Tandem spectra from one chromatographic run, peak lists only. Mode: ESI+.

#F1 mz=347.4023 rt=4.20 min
110.070 : 100; 136.073 : 31; 176.114 : 17; 279.104 : 16; 175.114 : 13; 150.064 : 12; 178.056 : 11; 179.088 : 11; 84.079 : 10; 193.092 : 9; 112.084 : 8; 120.078 : 8; 93.041 : 8; 116.068 : 7

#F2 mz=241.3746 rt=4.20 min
110.069 : 100; 120.079 : 37; 168.054 : 36; 103.053 : 24; 84.078 : 18; 93.042 : 16; 156.073 : 12; 83.060 : 11; 151.027 : 11; 231.122 : 10; 212.113 : 8; 132.080 : 7; 116.062 : 7; 170.050 : 6

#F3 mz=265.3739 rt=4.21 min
110.070 : 100; 120.079 : 39; 103.053 : 15; 84.079 : 14; 231.121 : 12; 93.044 : 11; 156.073 : 11; 176.116 : 8; 176.079 : 6; 83.059 : 6; 111.074 : 5; 121.036 : 5; 148.083 : 5; 136.074 : 4

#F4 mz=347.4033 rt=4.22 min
110.069 : 100; 136.074 : 33; 193.094 : 17; 279.102 : 15; 175.117 : 9; 150.064 : 9; 84.080 : 8; 93.045 : 8; 179.092 : 8; 176.116 : 8; 112.085 : 7; 178.057 : 7; 129.099 : 6; 111.073 : 6

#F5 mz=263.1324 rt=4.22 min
110.070 : 100; 120.078 : 32; 103.053 : 16; 84.080 : 13; 93.043 : 12; 83.059 : 9; 231.120 : 9; 176.118 : 8; 194.090 : 6; 95.059 : 5; 111.072 : 5; 156.075 : 5; 152.079 : 4; 166.057 : 4

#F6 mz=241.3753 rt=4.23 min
110.069 : 100; 168.056 : 38; 120.080 : 32; 103.052 : 18; 176.115 : 17; 84.080 : 15; 156.075 : 9; 111.072 : 9; 116.061 : 8; 133.087 : 8; 169.057 : 8; 153.031 : 7; 151.028 : 6; 121.083 : 5

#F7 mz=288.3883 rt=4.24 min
110.070 : 100; 136.073 : 21; 84.079 : 13; 231.120 : 13; 176.115 : 12; 84.044 : 11; 95.059 : 8; 91.053 : 7; 83.061 : 7; 179.091 : 7; 167.090 : 7; 93.044 : 6; 197.099 : 6; 111.073 : 6

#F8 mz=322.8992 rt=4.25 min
110.070 : 100; 136.074 : 26; 231.119 : 15; 176.115 : 11; 111.073 : 8; 91.054 : 6; 165.050 : 6; 123.043 : 5; 176.080 : 5; 225.093 : 5; 119.048 : 4; 111.053 : 4; 202.106 : 4; 194.091 : 4

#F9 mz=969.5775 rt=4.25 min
684.416 : 100; 585.350 : 68; 685.419 : 39; 567.338 : 39; 586.352 : 25; 666.404 : 25; 286.171 : 24; 454.258 : 22; 472.268 : 22; 969.577 : 21; 568.344 : 15; 385.238 : 13; 571.335 : 13; 648.397 : 11

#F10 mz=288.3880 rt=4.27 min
110.070 : 100; 136.074 : 19; 84.080 : 16; 176.115 : 11; 83.059 : 9; 129.100 : 8; 152.080 : 8; 231.121 : 7; 197.099 : 7; 225.094 : 7; 111.073 : 6; 95.060 : 6; 84.043 : 6; 165.052 : 6

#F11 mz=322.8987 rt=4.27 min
110.070 : 100; 136.074 : 28; 231.119 : 18; 176.115 : 11; 91.054 : 9; 93.044 : 9; 225.094 : 9; 111.073 : 8; 176.079 : 8; 179.090 : 7; 129.100 : 6; 119.047 : 6; 239.109 : 5; 197.099 : 5

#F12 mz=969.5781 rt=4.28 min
684.414 : 100; 585.348 : 78; 567.336 : 52; 685.417 : 45; 244.125 : 32; 666.405 : 29; 286.170 : 27; 454.258 : 25; 472.267 : 25; 586.356 : 20; 969.575 : 20; 284.191 : 19; 385.238 : 18; 549.330 : 17

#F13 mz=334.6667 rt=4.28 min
110.070 : 100; 136.073 : 23; 129.099 : 11; 112.084 : 10; 93.043 : 8; 84.080 : 8; 111.071 : 8; 120.080 : 7; 207.085 : 7; 119.048 : 6; 195.083 : 6; 249.142 : 6; 193.091 : 6; 120.052 : 6

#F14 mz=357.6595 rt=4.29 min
110.070 : 100; 136.072 : 19; 120.079 : 15; 231.120 : 14; 176.115 : 9; 129.100 : 9; 111.073 : 8; 225.093 : 8; 93.045 : 6; 84.079 : 6; 314.127 : 6; 137.072 : 6; 179.088 : 5; 119.049 : 5

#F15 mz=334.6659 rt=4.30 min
110.069 : 100; 136.073 : 21; 84.079 : 15; 176.115 : 12; 129.102 : 10; 121.038 : 8; 179.088 : 7; 91.053 : 7; 93.042 : 7; 111.071 : 7; 95.060 : 6; 195.083 : 6; 202.105 : 6; 147.111 : 6

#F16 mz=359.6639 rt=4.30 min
110.069 : 100; 136.074 : 37; 120.079 : 27; 231.121 : 16; 194.090 : 11; 176.117 : 10; 166.057 : 9; 179.089 : 8; 225.092 : 8; 165.052 : 8; 84.079 : 7; 212.114 : 7; 197.099 : 7; 111.072 : 6

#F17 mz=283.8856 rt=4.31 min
110.070 : 100; 136.072 : 21; 176.114 : 16; 129.098 : 13; 119.047 : 12; 120.081 : 10; 111.073 : 10; 123.052 : 10; 84.080 : 10; 122.069 : 8; 197.101 : 8; 112.086 : 8; 81.043 : 8; 179.085 : 7

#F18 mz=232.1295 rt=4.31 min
110.070 : 100; 84.079 : 26; 136.074 : 22; 83.059 : 21; 91.053 : 15; 93.044 : 14; 70.063 : 9; 119.049 : 8; 185.099 : 7; 207.121 : 7; 138.076 : 6; 164.983 : 6; 112.078 : 6; 134.072 : 6

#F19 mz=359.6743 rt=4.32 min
110.072 : 100; 136.077 : 32; 120.082 : 32; 231.126 : 16; 103.056 : 9; 225.100 : 8; 239.114 : 8; 176.119 : 8; 119.051 : 8; 91.055 : 8; 194.097 : 7; 179.095 : 7; 83.061 : 7; 212.122 : 7

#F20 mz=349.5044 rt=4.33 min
110.073 : 100; 225.101 : 19; 197.106 : 16; 202.110 : 11; 93.045 : 11; 120.082 : 10; 152.085 : 9; 129.102 : 9; 111.076 : 8; 116.072 : 7; 277.142 : 7; 83.063 : 7; 136.074 : 7; 179.095 : 6

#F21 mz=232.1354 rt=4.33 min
110.072 : 100; 136.077 : 30; 84.082 : 23; 119.052 : 13; 83.061 : 12; 120.057 : 12; 93.046 : 11; 124.091 : 7; 109.066 : 7; 82.068 : 7; 91.056 : 7; 107.050 : 6; 137.080 : 5; 188.114 : 5

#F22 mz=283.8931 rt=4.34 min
110.072 : 100; 112.090 : 13; 70.066 : 13; 93.046 : 12; 84.082 : 10; 176.119 : 10; 136.076 : 8; 91.057 : 7; 239.115 : 6; 176.083 : 6; 190.095 : 5; 225.096 : 5; 120.081 : 5; 232.129 : 5

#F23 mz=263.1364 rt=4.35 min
110.073 : 100; 136.078 : 23; 93.046 : 14; 120.082 : 14; 111.074 : 8; 70.067 : 8; 83.062 : 7; 124.069 : 6; 225.100 : 5; 202.112 : 5; 120.057 : 5; 103.055 : 5; 197.105 : 5; 116.071 : 4

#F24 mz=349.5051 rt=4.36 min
110.073 : 100; 225.098 : 11; 70.067 : 10; 120.084 : 10; 116.072 : 9; 111.076 : 8; 197.104 : 8; 152.085 : 8; 275.125 : 7; 112.086 : 7; 258.098 : 7; 157.109 : 6; 93.047 : 6; 277.143 : 6

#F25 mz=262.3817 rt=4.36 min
110.073 : 100; 136.078 : 21; 93.047 : 16; 120.082 : 11; 70.066 : 11; 83.063 : 10; 111.075 : 8; 202.112 : 8; 95.061 : 7; 169.110 : 6; 112.089 : 6; 152.083 : 5; 193.100 : 5; 179.097 : 5

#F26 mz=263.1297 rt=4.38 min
110.070 : 100; 136.074 : 21; 83.060 : 13; 93.044 : 11; 111.073 : 10; 202.105 : 9; 152.078 : 8; 70.065 : 7; 112.086 : 6; 120.078 : 5; 134.069 : 5; 197.100 : 5; 175.114 : 4; 137.078 : 4

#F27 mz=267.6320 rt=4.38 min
110.070 : 100; 93.043 : 14; 131.001 : 13; 111.072 : 12; 175.117 : 10; 176.114 : 9; 83.059 : 8; 84.080 : 7; 149.010 : 7; 176.078 : 7; 120.080 : 6; 179.089 : 6; 225.092 : 5; 167.088 : 4

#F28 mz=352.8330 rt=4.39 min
110.070 : 100; 225.095 : 20; 120.079 : 18; 111.073 : 13; 197.099 : 13; 112.085 : 7; 152.077 : 7; 208.071 : 7; 277.138 : 7; 70.064 : 6; 93.043 : 6; 207.083 : 4; 140.079 : 4; 310.148 : 4

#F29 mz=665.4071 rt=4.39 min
187.105 : 100; 136.072 : 53; 89.059 : 38; 133.084 : 37; 272.167 : 30; 129.101 : 26; 177.109 : 25; 142.084 : 20; 127.086 : 19; 155.080 : 18; 70.065 : 16; 110.069 : 15; 183.148 : 14; 215.100 : 14

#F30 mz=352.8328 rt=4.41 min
110.070 : 100; 225.094 : 20; 120.080 : 19; 197.099 : 11; 112.086 : 10; 83.059 : 9; 310.151 : 9; 70.065 : 8; 277.137 : 8; 111.072 : 8; 152.080 : 7; 179.091 : 6; 324.151 : 5; 165.075 : 5

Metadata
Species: Homo sapiens
Mass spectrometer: maXis
Study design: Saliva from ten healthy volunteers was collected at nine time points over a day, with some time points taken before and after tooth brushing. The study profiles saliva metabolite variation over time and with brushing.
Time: time point 2
Extract: methanol
Material: saliva
Treatment: after tooth brushing
Data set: SEED - Saliva Metabolomics
